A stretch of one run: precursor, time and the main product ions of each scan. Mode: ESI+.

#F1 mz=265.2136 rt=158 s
m/e	relative abundance
118.0714	190
125.0927	169
134.9362	216
144.9512	247
145.0159	173
154.9877	195
161.0950	169
161.1379	229
163.1469	234
180.9538	294
181.2350	238
193.9086	225
207.1568	199
232.9695	199
235.1762	895
236.1811	190
244.1833	999
245.0531	173
245.1777	216
247.0629	182
256.2013	247
263.0943	190

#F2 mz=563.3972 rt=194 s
m/e	relative abundance
160.9713	42
259.9607	65
275.0395	56
291.1436	49
292.1302	999
293.1318	181
294.1338	144
330.2097	49
410.1145	47
422.1515	62
441.2937	55
464.2362	58
493.9487	45
496.8003	53
499.1844	47
505.9681	81
523.3296	40

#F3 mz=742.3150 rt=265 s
m/e	relative abundance
130.0928	48
181.8652	46
280.9724	46
287.2566	47
347.2015	60
348.1401	58
354.6553	55
356.0577	999
357.0608	234
358.0542	817
358.8753	54
359.0565	123
360.0532	135
361.0549	52
407.2173	155
408.0427	59
408.2180	55
446.1346	51
493.5514	47
636.9945	69
641.7433	66
656.7839	47

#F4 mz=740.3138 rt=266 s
m/e	relative abundance
184.0772	52
215.1529	57
221.9349	55
256.0686	52
305.9691	52
331.0348	53
345.8348	55
355.1747	53
356.0578	999
356.4220	49
357.0603	331
357.2161	68
358.0538	716
359.0574	232
359.2408	64
360.0500	95
407.2227	119
425.2257	73
495.4005	46
516.0922	56
596.1891	71
600.6910	57

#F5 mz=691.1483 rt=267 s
m/e	relative abundance
356.0569	999
357.0594	194
358.0539	609
359.0575	126
360.0515	102

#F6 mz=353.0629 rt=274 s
m/e	relative abundance
129.0692	999
158.9736	937
159.9801	737
160.9753	699
181.9349	487
184.8284	599
211.1909	637
220.9402	624
221.9498	749
229.1051	512
275.0380	475
291.0998	475
301.0199	737
327.7959	637
331.2774	624
332.9198	487
336.0665	849
336.1146	512

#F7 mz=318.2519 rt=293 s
m/e	relative abundance
132.9837	741
161.1330	725
163.9229	596
164.0707	918
178.1575	596
190.0140	886
192.1591	774
237.0994	757
237.1570	999
255.0857	741
257.9215	580
267.9312	612
274.9026	693
279.8994	580
280.9321	918
301.2095	644
316.2227	741
316.2822	693

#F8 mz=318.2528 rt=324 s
m/e	relative abundance
112.1213	781
130.8972	517
174.9061	597
185.8900	505
197.1496	448
211.8678	827
224.9084	505
230.8881	517
246.0165	528
253.7496	585
257.1487	528
263.1299	448
271.9417	562
272.1255	723
279.0744	482
285.7678	539
293.3305	585
295.8711	574
298.2439	425
301.2187	999
315.8929	827
316.1653	643

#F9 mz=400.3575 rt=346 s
m/e	relative abundance
106.0625	539
143.0177	569
144.0983	490
197.0799	449
199.0705	969
243.0983	470
248.8707	529
260.8983	479
281.1456	629
284.2699	449
299.1653	999
300.1601	569
304.9120	539
315.1016	550
316.8450	509
321.8437	550
328.9638	629
341.2620	520
378.9073	479
382.3346	500
385.2070	559
398.7404	639

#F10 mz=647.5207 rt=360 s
m/e	relative abundance
194.1140	85
204.1318	66
205.1426	118
213.9582	50
221.1502	69
243.0767	66
250.1385	185
257.7715	65
320.2543	999
320.6956	53
321.2587	271
322.2614	94
347.2275	56
349.2843	60
350.2280	50
365.2939	60
443.8431	65
473.5593	60
504.1446	59
561.1656	53
600.2135	54
626.4337	51

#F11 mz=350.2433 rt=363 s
m/e	relative abundance
108.0406	95
122.0782	100
150.0874	152
151.0993	163
183.0662	84
194.1146	282
204.1353	176
205.1437	999
205.2626	78
206.1435	179
217.0801	93
234.1475	82
250.1396	403
269.1635	107
281.1367	81
291.1572	76
302.1320	76
305.2254	78
329.9278	87
334.9372	90
338.8663	76
348.2817	126

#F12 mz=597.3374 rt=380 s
m/e	relative abundance
155.0646	53
170.0906	58
177.1101	61
210.1167	51
215.8742	52
261.1394	55
320.8950	58
330.1954	71
340.8875	65
357.3803	78
410.2115	68
425.1943	52
453.7048	55
484.8167	62
504.3006	52
510.2693	73
534.7430	52
556.4013	72
560.6895	57
587.3566	74
595.0771	57
595.3788	999

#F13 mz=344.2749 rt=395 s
m/e	relative abundance
221.1411	411
237.1176	343
240.2727	313
277.0673	306
278.2674	460
282.2808	288
283.2577	368
284.0250	460
295.2759	300
298.2561	294
300.8021	319
301.2129	355
302.8760	411
303.0838	362
327.1982	999
327.2318	343
327.2662	423
328.2387	294
328.3108	325
341.2547	355
342.0453	288
342.2698	858

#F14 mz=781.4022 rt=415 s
m/e	relative abundance
136.0781	111
150.1079	92
165.1114	662
184.0731	146
193.1080	270
194.1135	559
228.0493	100
262.0758	108
295.0950	103
306.2448	129
350.2643	151
352.2432	877
353.2442	180
354.2394	168
384.9728	94
416.2699	97
452.1142	999
453.1210	376
454.1156	648
455.1132	127
471.1205	95
578.3032	94

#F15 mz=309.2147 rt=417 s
m/e	relative abundance
115.9581	714
118.9963	675
136.0432	766
149.1344	739
159.9658	688
161.0988	753
172.0551	869
185.1339	610
211.9199	739
219.9150	779
221.1497	726
222.1541	610
225.1412	610
232.9422	739
239.8243	791
261.0813	623
273.2589	999
288.1234	766
293.0375	675
306.1741	701
307.2204	688
307.2926	675

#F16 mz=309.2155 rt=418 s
m/e	relative abundance
145.0998	578
151.8655	671
160.9754	710
161.1077	592
162.9691	565
173.8658	749
183.0636	500
201.0771	578
203.1021	697
204.1241	658
217.9055	723
221.1547	776
237.1177	658
248.0585	513
264.9306	749
269.1342	921
272.8776	552
276.1244	999
277.0402	684
305.2594	539
307.1672	552
307.2090	671

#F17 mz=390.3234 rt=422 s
m/e	relative abundance
125.0083	518
132.9906	674
134.9456	530
207.7615	566
223.0834	614
253.9051	566
265.1833	530
277.0311	662
300.0231	542
304.0130	662
312.3460	590
322.2151	855
322.2686	999
329.8485	674
339.9882	542
343.1982	518
351.0078	602
373.8051	602
375.1602	530
387.2402	505
388.0941	566
388.2629	554

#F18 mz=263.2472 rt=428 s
m/e	relative abundance
95.0842	228
109.1083	224
110.9678	254
121.1014	224
125.1351	245
143.8302	241
147.1152	426
151.1139	336
151.1471	228
163.1500	271
165.1403	233
175.1458	194
177.1738	245
179.1787	271
188.1647	220
193.1561	250
203.1822	254
208.1833	323
221.1916	190
245.2265	190
260.2305	202
261.1295	999

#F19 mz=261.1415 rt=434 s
m/e	relative abundance
95.0502	524
130.9999	658
133.0963	463
152.9562	621
157.8969	719
176.9859	609
179.1788	426
183.0665	426
192.9378	451
205.0036	621
208.1403	633
231.9174	816
235.0455	500
238.9628	999
245.0318	560
259.0763	329

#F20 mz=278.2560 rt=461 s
m/e	relative abundance
109.0999	706
123.1180	896
125.0594	999
126.8725	672
137.1314	740
150.9060	758
156.8908	655
159.0336	655
167.0323	861
168.1321	844
169.9297	947
181.1279	965
196.1648	947
210.1829	689
213.9232	844
215.9180	809
236.9707	740
237.9394	913
245.2264	965
261.2228	689
261.2356	672
263.2364	809

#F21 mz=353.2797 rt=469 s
m/e	relative abundance
96.0927	490
149.1248	568
156.1367	480
169.1036	598
208.1776	470
213.1964	500
252.0856	470
285.1765	539
288.1069	451
296.3027	402
300.1851	421
313.2856	598
317.2809	568
318.2810	421
327.8031	568
330.8828	451
335.2848	999
335.8156	480
336.2933	402
338.3358	578
350.1996	656
350.7560	558

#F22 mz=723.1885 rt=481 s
m/e	relative abundance
282.2796	44
301.2519	999
301.7534	440
302.2501	62
302.7523	65
304.2600	62
321.7759	42
441.2964	72
441.8878	184
442.3913	119
443.8973	59
444.8946	48
445.3951	59
542.4907	41
582.5232	375
583.0244	240
583.5237	115
584.0250	47
584.5223	48
625.5300	48

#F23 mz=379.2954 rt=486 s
m/e	relative abundance
125.0684	351
127.9843	388
129.8434	388
160.9059	365
178.9632	283
189.0172	358
227.7611	433
234.8289	306
279.2509	298
293.1784	619
311.1878	708
317.2668	492
318.2137	306
329.1982	328
339.7706	492
345.2026	320
359.2372	336
374.1977	418
376.3163	999
376.7806	507
377.1809	477
377.3165	343

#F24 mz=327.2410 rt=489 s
m/e	relative abundance
143.1035	681
149.1298	912
161.0676	652
173.1323	999
187.0939	884
204.1585	840
207.9768	709
208.1490	898
211.1940	681
217.0512	695
235.1734	652
261.1333	753
281.0959	956
282.2713	854
291.0559	811
291.3411	840
292.0549	709
293.2254	768
295.1944	724
309.9249	724
325.2632	652
325.3262	753

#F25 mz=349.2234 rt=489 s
m/e	relative abundance
114.0743	522
263.1884	611
276.8492	626
282.2245	626
288.2388	567
289.2429	567
294.3473	865
305.2738	865
306.2722	850
313.2668	835
318.1677	760
321.2198	820
326.2778	999
329.2385	760
335.2874	745
347.1276	745
347.2277	581

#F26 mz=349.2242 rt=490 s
m/e	relative abundance
174.2204	343
200.8264	374
218.0930	412
241.7883	442
260.9501	396
265.0703	328
268.1172	275
269.2292	336
271.8143	320
278.0953	282
287.2366	267
288.2356	999
304.2596	351
309.2004	427
335.2983	503
346.2682	305
347.1292	473
347.1876	305
347.2353	404
347.2870	404

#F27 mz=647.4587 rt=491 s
m/e	relative abundance
325.1806	42
343.1939	999
344.1967	319
345.2019	73
347.1863	45
361.2047	297
362.2060	66

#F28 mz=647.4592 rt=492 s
m/e	relative abundance
343.1938	999
344.1952	204
349.2090	109
350.2166	55
361.2042	199
362.2023	49

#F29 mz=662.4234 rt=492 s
m/e	relative abundance
137.8290	89
151.9917	111
165.9684	98
166.0262	81
181.9994	162
190.0224	93
205.9961	86
267.0617	113
304.2586	82
340.1420	110
344.1906	107
356.1560	145
357.1751	131
358.1595	999
359.1638	325
360.1758	102
361.1680	139
381.2955	134
384.1927	151
385.1968	127
390.1548	107
479.3395	82

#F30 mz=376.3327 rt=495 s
m/e	relative abundance
161.0954	597
176.1981	560
207.1399	634
210.0334	646
224.0534	719
226.9528	621
234.0828	816
247.2449	792
252.0385	780
265.2517	621
268.2248	500
286.2967	731
310.0826	999
315.1444	536
319.1962	719
319.8023	475
332.7858	780
334.2755	695
339.2957	682
341.3068	646
342.6829	475
353.1847	585

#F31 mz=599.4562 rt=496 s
m/e	relative abundance
132.9723	64
179.0377	63
210.8066	71
255.8045	72
259.8391	71
291.3273	79
301.0890	57
319.1943	789
320.1952	327
321.2018	61
325.2076	104
337.2048	999
338.2100	230
339.2049	158
341.2735	51
356.2213	63
360.2309	50
393.1982	56
396.2021	53
415.2559	50
524.0867	62
597.3433	72

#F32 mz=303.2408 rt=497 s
m/e	relative abundance
107.0854	758
125.1307	674
142.0913	722
146.8981	698
167.1019	614
173.9158	626
175.1537	662
175.9709	566
180.1815	614
185.1450	746
187.0040	662
207.0624	758
210.1802	638
215.1734	602
218.1163	614
226.8852	566
243.2163	602
252.1330	711
264.7203	686
267.8955	614
288.2420	999
301.1330	975

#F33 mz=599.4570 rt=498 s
m/e	relative abundance
195.1242	66
217.1038	59
228.1966	56
232.1264	67
237.0321	58
258.1070	56
261.1106	61
267.8988	66
305.1797	58
319.1951	999
320.1987	89
322.2366	59
323.1801	66
337.2040	878
338.2064	261
355.2121	153
356.2155	62
376.3250	63
432.7723	70
583.4435	57
596.3802	134
596.4468	63

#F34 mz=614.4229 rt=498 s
m/e	relative abundance
123.8875	57
127.9933	75
186.0014	52
202.0574	52
224.0488	70
236.0469	83
238.0633	85
277.0892	90
278.0954	120
285.1001	68
289.0870	53
291.0421	52
295.0908	68
332.1594	88
333.1602	96
334.1588	999
335.1618	257
337.1648	111
352.1720	107
353.1733	74
413.2272	51
611.3561	53

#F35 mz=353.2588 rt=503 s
m/e	relative abundance
118.0847	682
145.1050	936
163.0228	841
208.0315	903
208.1004	888
211.1363	777
230.9733	729
236.2368	729
252.9586	729
263.1983	777
266.1469	745
280.0597	888
282.9136	714
292.8680	634
314.2975	666
319.2939	824
331.3032	999
333.2725	745
334.1520	729
339.6624	587
345.1180	745
351.3029	634

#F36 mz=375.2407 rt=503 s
m/e	relative abundance
157.1404	524
165.0230	799
203.0657	600
250.2478	487
268.2933	512
275.6921	474
284.2604	474
288.2627	487
305.2635	449
312.9516	587
332.8368	637
333.2761	662
337.1701	474
355.2517	437
358.2541	874
369.2080	637
372.2034	549
372.2897	449
373.1021	512
373.2084	587
373.2937	999

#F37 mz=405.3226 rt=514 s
m/e	relative abundance
99.0819	241
122.0982	216
218.0401	331
239.0336	241
250.1756	743
263.1768	261
263.8376	221
292.8746	241
293.1878	211
321.2019	216
334.9486	221
338.2080	296
339.1783	266
339.2871	999
340.2885	226
357.8698	236
370.0262	346
385.3441	236
386.2624	266
403.1587	216
403.2666	316
403.7462	251

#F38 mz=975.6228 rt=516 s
m/e	relative abundance
220.9343	50
313.0778	56
339.2846	266
340.2895	65
341.3009	50
356.9180	52
630.5733	54
631.8229	54
652.1877	55
659.0341	55
659.2853	999
659.3967	62
660.2850	361
660.3555	48
661.4060	48
662.2780	51
677.2899	52
775.2100	52
814.9240	57
839.0901	52
851.1025	56
931.6132	50

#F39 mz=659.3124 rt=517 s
m/e	relative abundance
213.0686	60
215.1763	64
308.7735	62
331.9694	59
336.2897	64
339.2861	999
340.2880	615
340.3970	66
341.2881	98
345.2079	209
346.2111	81
351.2271	156
352.2297	115
363.2199	80
384.1537	67
401.2314	72
506.2820	65
568.9357	62
583.2625	59
614.5894	70
638.3188	65
640.3160	63

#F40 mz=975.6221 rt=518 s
m/e	relative abundance
226.9451	45
337.1007	46
338.1054	46
339.2294	40
339.2881	276
340.2899	57
466.2107	42
520.7899	43
569.0448	47
659.2162	52
659.2862	999
659.7801	46
660.2892	292
661.2911	168
661.5040	40
663.2802	40

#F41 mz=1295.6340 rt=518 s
m/e	relative abundance
163.1471	51
232.9637	49
351.2242	129
520.3223	49
637.2978	55
655.5658	50
657.3295	56
658.6359	52
658.9576	45
659.2867	999
660.2883	444
661.2939	188
662.2855	45
663.4851	47
667.2159	51
677.3004	49
678.2845	46
754.5115	52
830.5485	46
977.4484	57
977.9370	56
981.5052	47

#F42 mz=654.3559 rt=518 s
m/e	relative abundance
157.0455	57
337.0241	208
339.2874	999
340.2924	196
341.2916	75
345.2112	144
346.2126	103
351.2268	345
352.2253	171
353.2351	68
363.2184	84
364.2321	84
373.0824	53
394.1061	53
525.1791	252
525.3126	56
581.2435	124
582.2461	87
637.3041	279
638.3059	107
639.3044	65
651.2402	69

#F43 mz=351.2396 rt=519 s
m/e	relative abundance
102.1230	260
109.1022	202
112.1130	220
131.0842	188
151.1091	206
179.0112	166
195.2134	220
206.0419	157
276.3001	193
282.7964	202
282.9068	161
289.2632	224
301.2964	197
307.2654	255
322.2654	170
332.2525	179
341.2296	224
348.2814	184
349.1833	999
349.2974	251

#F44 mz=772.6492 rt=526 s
m/e	relative abundance
124.9962	107
126.9577	82
146.9848	87
149.1272	113
184.0724	999
185.0714	111
226.9502	82
282.2710	97
313.2784	103
333.0177	101
337.2753	82
339.2861	154
340.2890	103
362.9305	87
427.0054	109
433.2249	86
498.8901	82
510.8177	105
563.0993	126
586.0219	91
682.0875	95
700.4733	117

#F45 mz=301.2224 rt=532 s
m/e	relative abundance
109.0981	99
112.1215	73
126.1031	83
133.1124	87
135.0776	84
140.1559	78
146.9489	76
160.9061	87
196.1764	73
238.2316	94
239.2337	94
240.2423	126
241.2424	83
257.2457	196
258.2495	999
259.2464	76
275.2567	137
276.2594	285
277.2667	86
287.9824	105
299.0698	140
299.1248	102

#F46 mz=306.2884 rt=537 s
m/e	relative abundance
113.0587	692
147.1306	768
149.0229	630
158.9762	661
172.8732	999
176.9568	830
179.0404	584
207.1714	600
208.9132	922
212.0680	661
219.8977	753
240.0158	630
240.8858	584
245.1377	553
279.7799	661
289.2665	646
304.3047	953

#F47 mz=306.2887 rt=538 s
m/e	relative abundance
129.9886	465
151.1434	376
158.9772	771
180.7856	406
188.0803	702
209.1635	376
218.0342	386
241.0649	386
244.8917	485
246.0762	544
253.0786	455
257.2513	495
260.1151	613
275.0371	999
304.2562	603
304.3022	653

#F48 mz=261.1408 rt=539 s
m/e	relative abundance
149.0084	473
177.0892	494
180.0428	536
200.1672	578
201.1338	610
208.1433	588
219.0695	368
259.0805	999

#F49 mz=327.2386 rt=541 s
m/e	relative abundance
123.1159	349
127.1125	364
129.9839	507
140.1699	364
192.1841	349
196.1817	539
213.1441	444
241.1853	357
248.2467	357
259.9161	388
265.2499	380
266.2524	792
267.2675	444
281.1658	380
282.9200	388
283.2781	420
284.2923	999
285.3128	650
291.2357	396
296.2069	412
298.3095	357
318.0398	475

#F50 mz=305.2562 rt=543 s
m/e	relative abundance
153.1284	417
160.8882	549
160.9690	417
225.9123	714
250.9592	417
275.0446	439
283.1441	450
284.7264	736
303.1133	615
303.1212	538
303.1375	999
303.2122	626

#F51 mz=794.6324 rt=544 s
m/e	relative abundance
133.0847	186
146.9818	999
162.9550	205
184.0737	447
184.1285	171
241.1945	180
279.2620	199
291.2322	196
307.3018	261
309.3037	180
338.2846	360
339.2770	267
340.2304	168
459.2462	226
611.5355	338
612.5738	186
735.4572	258
735.5280	484
736.5388	248
790.5648	245
791.5885	273
792.5861	326

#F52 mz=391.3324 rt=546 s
m/e	relative abundance
185.0152	469
205.0008	458
208.8356	581
214.1213	428
216.0558	510
220.1633	397
224.0236	601
258.0209	510
284.1261	438
293.1743	448
327.2253	999
329.2132	438
336.1768	550
338.9841	397
344.1649	489
347.2796	428
355.2964	397
360.3317	458
389.1765	438
389.2214	489
389.2530	591
389.2869	397

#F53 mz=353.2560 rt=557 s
m/e	relative abundance
146.0988	768
158.9638	845
184.0721	845
189.1625	676
214.9578	645
220.0071	738
221.7427	645
234.1377	738
265.2649	845
272.8783	814
283.1814	691
290.9543	907
306.2063	722
310.3106	999
310.8821	676
334.2757	630
335.2950	738
341.0204	753
343.7851	922
351.2152	860
351.2732	630
351.7208	645

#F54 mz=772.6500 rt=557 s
m/e	relative abundance
135.1123	95
156.9236	116
184.0733	999
185.0776	93
262.2148	102
263.0564	95
294.9486	89
301.1308	99
313.2650	106
321.2129	100
327.2239	100
339.2931	257
340.2897	145
341.2997	97
415.2078	89
433.2323	93
433.3982	102
454.7743	106
483.1851	93
521.1857	108
769.6025	151
770.6067	168

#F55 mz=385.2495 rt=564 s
m/e	relative abundance
151.1457	651
152.1477	651
173.0091	561
216.0029	831
223.0091	572
313.0285	460
315.2217	606
319.0055	696
320.2148	516
326.1626	707
326.3386	550
327.2353	483
340.3185	460
353.2628	651
361.2005	640
364.2887	718
364.7825	584
367.2058	572
371.2324	696
382.3048	999
383.2460	494
383.3000	539

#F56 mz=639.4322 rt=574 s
m/e	relative abundance
214.1038	445
216.9222	403
264.2641	999
265.2710	470
278.2412	403
278.8887	411
282.2812	378
301.9250	445
355.8629	428
381.3009	411
457.9485	378
459.8749	403
511.2228	395
567.4183	428
569.3284	495
574.7686	378
618.6221	579
620.6107	395
628.9461	411
635.4791	386
637.3483	378
637.4014	453

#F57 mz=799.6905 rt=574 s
m/e	relative abundance
184.0722	999
185.0761	77
186.1507	90
194.9965	74
240.9135	75
262.9238	83
269.9641	91
320.8810	106
339.2880	77
363.2834	75
397.2563	82
441.2400	85
443.2022	85
447.2616	91
459.2441	168
460.2615	74
575.5750	83
595.8593	88
795.4932	98
796.6131	147
797.5314	266
797.6013	110

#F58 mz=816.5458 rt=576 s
m/e	relative abundance
147.9998	136
184.0728	999
185.0801	98
209.0426	118
226.9478	278
329.8127	90
404.8622	84
417.9157	106
424.2231	82
431.9203	90
455.3195	86
456.3152	86
463.2216	82
464.2113	98
464.8459	86
470.3137	100
537.2722	88
751.5091	84
754.5208	94
757.5040	84
802.4382	88
813.6774	94

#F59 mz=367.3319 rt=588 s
m/e	relative abundance
113.9893	108
161.1332	106
184.8880	111
191.1788	129
200.8800	124
210.0823	98
224.0950	121
286.1283	131
295.2081	131
302.8004	136
311.2397	100
320.8740	129
325.1612	170
328.1708	126
344.3421	98
351.1312	149
351.3512	136
362.9726	100
365.0223	157
365.1086	340
365.1315	116
365.3012	999

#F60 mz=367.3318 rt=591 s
m/e	relative abundance
108.0843	449
125.1419	513
179.0937	541
199.1552	651
216.9252	477
226.9453	651
228.9548	421
245.2281	577
247.2355	440
265.8352	421
284.1764	440
284.2636	651
290.1402	495
297.1734	467
326.1485	495
329.7550	550
337.0712	477
349.7495	458
353.2818	477
364.3992	587
364.8133	458
365.1628	999

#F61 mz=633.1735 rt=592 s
m/e	relative abundance
158.0794	395
200.1250	426
204.9125	395
243.1947	449
282.2813	380
353.8616	403
358.0628	441
362.9287	999
372.0944	589
373.0954	604
375.2030	534
381.2971	426
430.9139	844
498.9027	527
528.3953	472
541.2917	418
565.2595	449
618.6189	620
619.4971	387
620.6168	418
631.4437	426
631.5284	798

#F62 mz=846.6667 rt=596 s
m/e	relative abundance
125.0003	62
133.1054	49
146.9774	54
147.0645	48
164.9282	66
167.1662	63
179.0031	67
184.0714	999
284.2232	61
427.2647	56
476.2561	51
509.2723	50
531.3214	50
597.4774	51
641.5690	78
662.4146	50
664.5669	50
787.5576	52
789.4835	50
808.0157	78
843.5533	49
844.5017	97

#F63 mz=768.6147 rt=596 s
m/e	relative abundance
124.1645	70
125.0027	82
133.0870	80
137.1339	88
145.1000	92
184.0737	999
185.0816	80
240.0984	92
251.0065	68
337.2804	83
339.2935	70
350.2889	70
453.3069	77
465.3992	76
467.2939	88
493.4277	68
552.3825	74
627.5463	104
637.6223	70
695.7113	71
709.4451	70
766.5677	189

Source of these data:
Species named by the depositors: Homo sapiens
Mass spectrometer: maXis
Preparation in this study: Samples extracted with ethyl acetate or methanol; analysed by LC-MS/MS on a maXis qTOF instrument.
Clinical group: cystic fibrosis
Extract: ethyl acetate
Data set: Lung cysticFibrosis tandemMS
Repository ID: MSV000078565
